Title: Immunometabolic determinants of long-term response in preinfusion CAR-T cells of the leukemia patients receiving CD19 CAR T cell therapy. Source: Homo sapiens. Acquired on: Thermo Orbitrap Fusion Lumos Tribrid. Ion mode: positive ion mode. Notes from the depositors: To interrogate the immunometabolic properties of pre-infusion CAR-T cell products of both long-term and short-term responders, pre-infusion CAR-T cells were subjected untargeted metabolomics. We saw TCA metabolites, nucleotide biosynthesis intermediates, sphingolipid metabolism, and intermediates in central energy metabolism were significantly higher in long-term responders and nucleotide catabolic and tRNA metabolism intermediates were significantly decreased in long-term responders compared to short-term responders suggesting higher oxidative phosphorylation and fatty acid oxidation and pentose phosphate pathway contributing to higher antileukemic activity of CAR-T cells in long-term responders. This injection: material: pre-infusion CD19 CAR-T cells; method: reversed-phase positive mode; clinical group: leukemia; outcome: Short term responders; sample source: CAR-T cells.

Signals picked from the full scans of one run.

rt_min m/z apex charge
2.03 159.028 3.9e5 -
2.05 137.132 1.4e6 -
2.05 113.034 1.0e6 -
2.05 115.050 5.9e5 -
2.05 111.080 5.2e5 -
2.05 142.050 3.9e5 -
2.06 113.071 6.8e5 -
2.06 131.052 6.7e5 -
2.06 113.023 5.4e5 -
2.06 128.071 4.0e5 -
2.07 125.036 6.4e5 -
2.07 179.049 5.9e5 -
2.07 197.059 5.2e5 -
2.07 132.037 5.1e5 -
2.07 295.977 4.7e5 -
2.07 131.031 4.5e5 -
2.07 151.054 3.3e5 -
2.07 160.032 2.8e5 -
2.07 415.094 2.2e5 -
2.07 235.015 2.2e5 -
2.07 130.024 2.0e5 -
2.09 140.070 2.4e5 -
2.09 202.089 2.2e5 -
2.11 446.023 5.7e5 -
2.11 220.045 4.0e5 -
2.11 141.015 3.9e5 -
2.11 178.284 3.9e5 -
2.12 123.117 5.1e5 -
2.12 447.030 4.8e5 -
2.12 241.023 3.9e5 -
2.12 402.033 3.5e5 -
2.12 431.058 2.8e5 -
2.12 138.066 2.1e5 -
2.12 296.984 1.9e5 -
2.13 137.132 1.3e6 -
2.15 215.016 4.1e5 -
2.15 210.061 2.5e5 -
2.16 127.087 1.4e6 -
2.16 129.066 8.1e5 -
2.16 178.286 2.3e5 -
2.16 129.018 1.7e5 -
2.16 163.075 1.7e5 -
2.17 122.060 2.7e5 -
2.17 140.070 2.3e5 -
2.18 130.050 1.1e6 -
2.18 109.101 8.7e5 -
2.18 114.055 8.5e5 -
2.18 125.036 7.2e5 -
2.21 129.066 7.0e5 -
2.21 224.068 3.6e5 -
2.21 202.089 1.9e5 -
2.21 538.164 1.8e5 -
2.22 137.132 1.3e6 -
2.22 125.036 6.6e5 -
2.22 123.117 4.9e5 -
2.22 178.284 4.6e5 -
2.25 140.070 2.1e5 -
2.27 113.107 5.8e5 -
2.28 114.055 9.0e5 -
2.28 113.060 6.0e5 -
2.29 299.079 1.2e6 -
2.29 129.066 7.0e5 -
2.29 371.129 5.9e5 -
2.29 123.117 5.3e5 -
2.29 355.096 2.1e5 -
2.30 115.087 7.9e5 -
2.30 301.059 7.8e5 -
2.30 163.940 4.0e5 -
2.31 125.986 3.2e5 -
2.33 140.070 1.9e5 -
2.34 113.034 1.1e6 -
2.34 124.039 9.3e5 1
2.34 126.055 7.3e5 -
2.34 131.052 6.7e5 -
2.35 127.087 1.3e6 -
2.35 127.039 9.7e5 -
2.35 109.101 8.0e5 -
2.35 125.036 7.1e5 -
2.35 115.075 6.4e5 -
2.35 137.096 3.4e5 -
2.35 129.055 2.8e5 -
2.36 123.117 6.1e5 -
2.36 111.044 4.5e5 -
2.36 131.045 2.1e5 -
2.37 158.961 7.9e5 -
2.37 178.285 5.2e5 -
2.37 169.097 2.7e5 -
2.37 107.950 2.0e5 -
2.38 121.040 7.7e5 -
2.38 329.005 6.2e5 -
2.38 116.966 4.1e5 -
2.39 137.132 1.3e6 -
2.40 114.055 8.6e5 -
2.40 140.070 2.6e5 -
2.43 125.036 7.8e5 -
2.43 127.075 5.7e5 -
2.44 139.050 8.8e5 -
2.44 163.940 4.0e5 -
2.44 473.445 2.6e5 -
2.46 118.943 8.7e5 -
2.47 127.087 1.3e6 -
2.47 141.066 1.3e6 1
2.47 137.132 1.3e6 -
2.47 113.034 1.1e6 -
2.47 109.101 8.3e5 -
2.47 131.052 6.1e5 -
2.47 503.108 5.1e5 -
2.47 321.228 3.8e5 -
2.47 235.169 3.6e5 -
2.47 137.071 2.8e5 -
2.47 577.126 2.4e5 -
2.47 133.101 2.3e5 -
2.47 138.066 2.0e5 -
2.47 213.185 2.0e5 -
2.47 120.056 1.9e5 -
2.47 355.044 1.8e5 -
2.47 164.948 1.7e5 -
2.48 114.055 9.4e5 -
2.48 129.066 7.8e5 -
2.49 140.070 2.1e5 -
2.52 138.066 2.1e5 -
2.54 114.055 9.2e5 -
2.54 115.086 7.8e5 -
2.54 131.052 5.5e5 -
2.55 126.055 6.7e5 -
2.55 178.283 3.8e5 -
2.58 156.066 3.4e5 -
2.59 113.034 1.0e6 -
2.59 124.039 1.0e6 -
2.59 125.036 6.7e5 -
2.59 115.050 6.2e5 -
2.59 115.075 5.8e5 -
2.59 123.117 5.4e5 -
2.59 137.059 5.3e5 -
2.59 375.078 4.3e5 -
2.59 143.070 4.0e5 -
2.59 286.989 3.0e5 -
2.59 201.087 2.4e5 -
2.59 371.137 2.3e5 -
2.59 341.018 2.0e5 -
2.59 140.070 2.0e5 -
2.59 128.034 1.8e5 -
2.60 127.087 1.3e6 -
2.60 137.071 2.5e5 -
2.60 389.112 1.0e6 -
2.60 114.055 8.7e5 -
2.60 129.102 7.4e5 -
2.60 505.106 1.7e5 -
2.61 185.092 7.9e5 -
2.61 429.089 7.6e5 -
2.61 125.036 6.7e5 -
2.62 151.050 2.3e5 -
2.63 115.087 7.2e5 -
2.63 147.044 2.2e5 -
2.65 105.048 8.7e5 -
2.65 181.026 3.1e5 -
2.66 222.984 8.4e5 -
2.66 167.023 6.2e5 -
2.66 307.038 5.3e5 -
2.66 405.109 4.7e5 -
2.66 289.075 4.3e5 -
2.66 202.997 3.7e5 -
2.66 430.089 3.6e5 -
2.66 239.987 2.3e5 -
2.66 274.955 2.0e5 -
2.66 202.088 1.9e5 -
2.66 287.079 1.9e5 -
2.66 218.005 1.9e5 -
2.66 211.033 1.8e5 -
2.67 104.042 1.3e6 -
2.67 145.041 8.8e5 -
2.67 185.034 2.7e5 -
2.67 221.976 2.5e5 -
2.67 207.011 2.4e5 -
2.67 191.034 2.1e5 -
2.67 183.038 1.9e5 -
2.68 171.076 9.9e5 -
2.68 129.066 8.9e5 -
2.68 126.055 7.5e5 -
2.68 178.283 2.8e5 -
2.68 171.149 2.6e5 -
2.69 130.050 9.5e5 -
2.69 109.101 7.4e5 -
2.69 131.052 5.9e5 -
2.69 145.134 3.5e5 -
2.69 137.079 2.7e5 -
2.69 305.040 2.1e5 -
2.69 284.061 2.0e5 -
2.69 421.079 2.0e5 -
2.69 202.001 1.7e5 -
2.69 204.973 1.7e5 -
2.70 247.226 1.7e5 -
2.71 267.080 4.9e5 -
2.71 201.991 2.8e5 -
2.71 138.066 2.1e5 -
2.72 299.030 1.1e6 -
2.72 420.074 6.8e5 -
2.72 123.044 4.9e5 -
2.72 179.017 4.5e5 -
2.72 316.033 4.4e5 -
2.72 103.036 4.2e5 -
2.72 381.035 2.2e5 -
2.72 395.999 2.1e5 -
2.72 119.049 2.0e5 -
2.73 123.117 5.9e5 -
2.73 105.070 1.9e5 -
2.75 136.076 7.2e5 -
2.75 132.121 2.7e5 -
2.76 165.055 6.0e5 -
2.77 204.063 1.7e5 -
2.78 123.080 4.1e5 -
2.78 277.180 2.0e5 -
2.78 202.089 2.0e5 -
2.79 115.086 8.7e5 -
2.79 113.107 8.5e5 -
2.79 322.077 4.6e5 -
2.79 473.442 3.4e5 -
2.79 355.096 2.0e5 -
2.80 130.050 9.1e5 -
2.81 127.087 1.4e6 -
2.81 137.132 1.3e6 -
2.81 138.066 1.9e5 -
2.83 186.956 1.7e5 -
2.84 130.050 9.7e5 -
2.84 126.055 7.5e5 -
2.85 129.066 7.9e5 -
2.85 200.972 2.6e5 -
2.87 129.102 7.1e5 -
2.87 183.138 3.1e5 -
2.87 161.132 1.8e5 -
2.88 113.034 1.1e6 -
2.88 124.039 9.5e5 -
2.88 371.074 6.1e5 -
2.88 123.117 5.7e5 -
2.88 163.148 4.9e5 -
2.88 121.065 4.7e5 -
2.88 145.097 4.3e5 -
2.88 207.032 2.9e5 -
2.88 111.117 2.8e5 -
2.88 448.118 2.6e5 -
2.88 371.066 2.1e5 -
2.89 107.085 5.0e5 -
2.89 159.065 2.4e5 -
2.89 179.070 1.8e5 -
2.89 360.028 1.7e5 -
2.90 127.039 8.6e5 -
2.90 113.071 7.5e5 -
2.90 125.036 7.5e5 -
2.90 115.075 6.3e5 -
2.90 127.050 5.6e5 -
2.90 129.127 3.8e5 -
2.90 108.044 2.4e5 -
2.91 114.055 1.0e6 -
2.91 109.101 8.3e5 -
2.91 123.117 6.3e5 -
2.91 140.071 3.0e5 -
2.92 124.039 9.1e5 -
2.92 359.064 3.4e5 -
2.93 113.107 1.0e6 -
2.93 158.003 2.4e5 -
2.95 163.940 4.2e5 -
2.95 138.066 1.8e5 -
2.99 178.283 4.2e5 -
3.01 114.055 8.7e5 -
3.01 154.131 2.3e5 -
3.03 202.088 2.0e5 -
3.04 115.112 2.7e5 -
3.04 138.066 1.7e5 -
3.05 132.102 8.3e5 -
3.05 131.052 6.2e5 -
3.05 129.091 6.1e5 -
3.05 123.117 5.9e5 -
3.05 143.107 5.7e5 -
3.05 145.061 2.7e5 -
3.05 140.071 2.4e5 -
3.06 113.096 4.3e5 -
3.06 141.127 3.7e5 -
3.07 124.059 2.1e5 -
3.08 126.055 7.4e5 -
3.08 286.010 2.7e5 -
3.08 371.137 2.5e5 -
3.09 127.087 1.3e6 -
3.09 113.034 9.9e5 -
3.09 114.055 9.0e5 -
3.09 130.050 8.1e5 -
3.09 137.071 2.9e5 -
3.09 635.141 2.3e5 -
3.09 112.076 1.8e5 -
3.10 129.066 8.6e5 -
3.11 613.159 1.4e6 1
3.11 113.107 7.8e5 -
3.11 202.088 2.0e5 -
3.12 135.945 6.7e5 -
3.12 308.082 3.3e5 -
3.12 225.067 2.4e5 -
3.13 136.953 3.0e5 -
3.13 186.956 1.7e5 -
3.14 341.052 2.1e5 -
3.14 155.045 2.1e5 -
3.15 109.101 7.9e5 -
3.15 447.118 6.6e5 -
3.15 136.022 1.9e5 -
3.15 115.057 1.7e5 -
3.16 127.075 5.4e5 -
3.16 140.070 2.1e5 -
3.17 132.065 7.4e5 -
3.18 519.139 1.3e6 1
3.18 131.052 7.2e5 -
3.18 115.050 6.6e5 -
3.18 185.190 5.4e5 -
3.18 135.080 4.5e5 -
3.18 149.133 4.0e5 -
3.18 169.159 2.4e5 -
3.18 138.136 2.4e5 -
3.18 371.066 2.1e5 -
3.18 138.066 1.9e5 -
3.18 173.081 1.7e5 -
3.19 127.087 1.3e6 -
3.19 246.233 5.9e5 -
3.19 127.050 5.3e5 -
3.19 228.222 2.5e5 -
3.19 160.116 2.4e5 -
3.19 154.086 1.7e5 -
3.21 124.076 5.5e5 -
3.21 110.060 4.7e5 -
3.21 142.086 2.7e5 -
3.21 287.008 2.3e5 -
3.22 419.140 1.9e5 -
3.22 413.123 1.7e5 -
3.23 127.087 1.1e6 -
3.24 126.055 6.4e5 -
3.24 131.052 5.0e5 -
3.24 593.158 3.6e5 -
3.24 390.112 3.1e5 -
3.24 186.076 1.9e5 -
3.25 130.050 7.5e5 -
3.25 113.107 7.5e5 -
3.25 123.117 5.6e5 -
3.25 140.070 2.1e5 -
3.25 188.082 1.9e5 -
3.28 114.055 8.3e5 -
3.28 178.285 3.7e5 -
3.28 143.118 1.8e5 -
3.29 115.087 7.5e5 -
3.29 128.071 4.2e5 -
3.30 163.940 4.3e5 -
3.30 462.147 3.2e5 -
3.31 114.055 8.9e5 -
3.31 119.086 2.2e5 -
3.31 138.066 2.0e5 -
3.31 124.059 1.9e5 -
3.32 130.050 8.4e5 -
3.33 132.102 8.3e5 -
3.34 173.128 9.2e5 -
3.34 137.071 2.7e5 -
3.35 125.036 7.0e5 -
3.36 127.087 1.2e6 -
3.36 114.055 9.2e5 -
3.36 124.039 8.6e5 -
3.37 141.066 1.3e6 -
3.37 130.050 8.4e5 -
3.37 131.052 6.3e5 -
3.37 111.055 6.0e5 -
3.37 144.066 5.2e5 -
3.37 116.107 2.3e5 -
3.37 138.066 2.1e5 -
3.38 446.121 1.1e6 -
3.38 113.034 9.9e5 -
3.38 129.066 8.6e5 -
3.38 139.112 8.0e5 -
3.38 229.002 7.9e5 -
3.38 126.055 7.2e5 -
3.38 113.071 6.7e5 -
3.38 141.091 5.6e5 -
3.38 127.112 4.4e5 -
3.38 239.149 2.0e5 -
3.38 202.089 1.9e5 -
3.39 109.101 1.0e6 -
3.39 115.050 6.2e5 -
3.39 135.117 6.0e5 -
3.39 113.060 5.6e5 -
3.39 167.143 3.8e5 -
3.40 303.217 2.1e5 -
3.40 129.066 8.7e5 -
3.40 129.055 3.6e5 -
3.43 178.284 3.5e5 -
3.44 115.087 7.4e5 -
3.44 125.036 6.6e5 -
3.44 115.050 5.6e5 -
3.44 140.071 2.2e5 -
3.45 268.978 1.2e6 -
3.45 374.081 5.7e5 -
3.46 113.107 7.6e5 -
3.48 355.044 1.7e5 -
3.49 130.050 9.3e5 -
3.49 227.040 2.7e5 -
3.49 285.027 2.0e5 -
3.51 226.043 4.2e5 -
3.52 283.030 1.3e6 -
3.52 283.048 4.2e5 -
